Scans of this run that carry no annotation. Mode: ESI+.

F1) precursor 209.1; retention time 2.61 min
mz = 130.1, h = 9
mz = 134.0, h = 19
mz = 139.0, h = 9
mz = 146.0, h = 8
mz = 151.1, h = 9
mz = 151.7, h = 10
mz = 157.0, h = 10
mz = 185.0, h = 9
mz = 187.0, h = 9
mz = 209.1, h = 100

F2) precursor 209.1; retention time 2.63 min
mz = 123.1, h = 8
mz = 127.5, h = 7
mz = 138.1, h = 7
mz = 151.1, h = 14
mz = 154.1, h = 8
mz = 171.1, h = 8
mz = 187.0, h = 7
mz = 191.1, h = 16
mz = 207.1, h = 16
mz = 209.1, h = 100

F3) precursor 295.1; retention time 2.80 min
mz = 160.1, h = 11
mz = 170.0, h = 7
mz = 179.1, h = 7
mz = 182.0, h = 7
mz = 200.0, h = 7
mz = 211.1, h = 8
mz = 219.1, h = 100
mz = 237.1, h = 14
mz = 293.1, h = 9
mz = 295.1, h = 32

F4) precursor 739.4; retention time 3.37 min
mz = 66.9, h = 8
mz = 177.1, h = 9
mz = 185.1, h = 8
mz = 350.2, h = 8
mz = 381.2, h = 100
mz = 382.2, h = 39
mz = 383.2, h = 18
mz = 422.2, h = 10
mz = 646.4, h = 8
mz = 737.4, h = 12

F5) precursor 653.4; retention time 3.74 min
mz = 274.2, h = 20
mz = 323.2, h = 11
mz = 333.2, h = 9
mz = 338.2, h = 100
mz = 338.6, h = 6
mz = 339.2, h = 17
mz = 340.2, h = 12
mz = 341.2, h = 14
mz = 438.0, h = 7
mz = 514.7, h = 7

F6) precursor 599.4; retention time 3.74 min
mz = 137.0, h = 6
mz = 221.2, h = 13
mz = 239.2, h = 3
mz = 255.2, h = 3
mz = 263.2, h = 4
mz = 279.1, h = 4
mz = 311.2, h = 100
mz = 312.2, h = 30
mz = 313.2, h = 6
mz = 338.2, h = 6

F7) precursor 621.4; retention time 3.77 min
mz = 159.0, h = 15
mz = 251.1, h = 8
mz = 267.1, h = 8
mz = 271.2, h = 13
mz = 309.1, h = 11
mz = 315.2, h = 18
mz = 333.2, h = 100
mz = 334.2, h = 10
mz = 338.2, h = 20
mz = 388.3, h = 8

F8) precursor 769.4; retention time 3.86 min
mz = 109.7, h = 4
mz = 273.1, h = 7
mz = 285.1, h = 3
mz = 355.2, h = 15
mz = 356.2, h = 5
mz = 437.2, h = 100
mz = 438.2, h = 26
mz = 439.2, h = 9
mz = 509.1, h = 3
mz = 539.2, h = 3

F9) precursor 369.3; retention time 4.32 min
mz = 98.0, h = 8
mz = 100.0, h = 5
mz = 113.0, h = 6
mz = 215.9, h = 5
mz = 219.1, h = 6
mz = 254.2, h = 18
mz = 295.2, h = 46
mz = 296.2, h = 10
mz = 351.2, h = 5
mz = 369.3, h = 100

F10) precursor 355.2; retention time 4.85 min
mz = 149.1, h = 6
mz = 262.2, h = 7
mz = 264.8, h = 7
mz = 273.5, h = 7
mz = 274.9, h = 6
mz = 277.2, h = 6
mz = 288.9, h = 7
mz = 292.9, h = 7
mz = 325.2, h = 18
mz = 355.2, h = 100

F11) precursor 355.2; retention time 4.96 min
mz = 149.1, h = 2
mz = 150.1, h = 1
mz = 218.4, h = 1
mz = 219.2, h = 1
mz = 261.2, h = 1
mz = 325.2, h = 22
mz = 326.2, h = 4
mz = 355.0, h = 1
mz = 355.2, h = 100
mz = 355.3, h = 1

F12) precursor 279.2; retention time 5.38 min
mz = 149.0, h = 7
mz = 165.9, h = 6
mz = 173.0, h = 7
mz = 196.4, h = 6
mz = 221.1, h = 6
mz = 255.1, h = 6
mz = 261.2, h = 6
mz = 277.2, h = 11
mz = 279.1, h = 7
mz = 279.2, h = 100

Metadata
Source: Cyanobacteria
Acquired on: maXis
Study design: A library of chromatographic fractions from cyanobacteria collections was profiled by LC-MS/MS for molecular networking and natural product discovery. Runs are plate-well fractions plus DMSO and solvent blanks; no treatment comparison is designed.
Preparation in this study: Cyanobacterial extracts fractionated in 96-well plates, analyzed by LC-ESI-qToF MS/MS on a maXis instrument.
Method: LC-ESI-qToF MS/MS, maXis
Title: Cyanobacteria
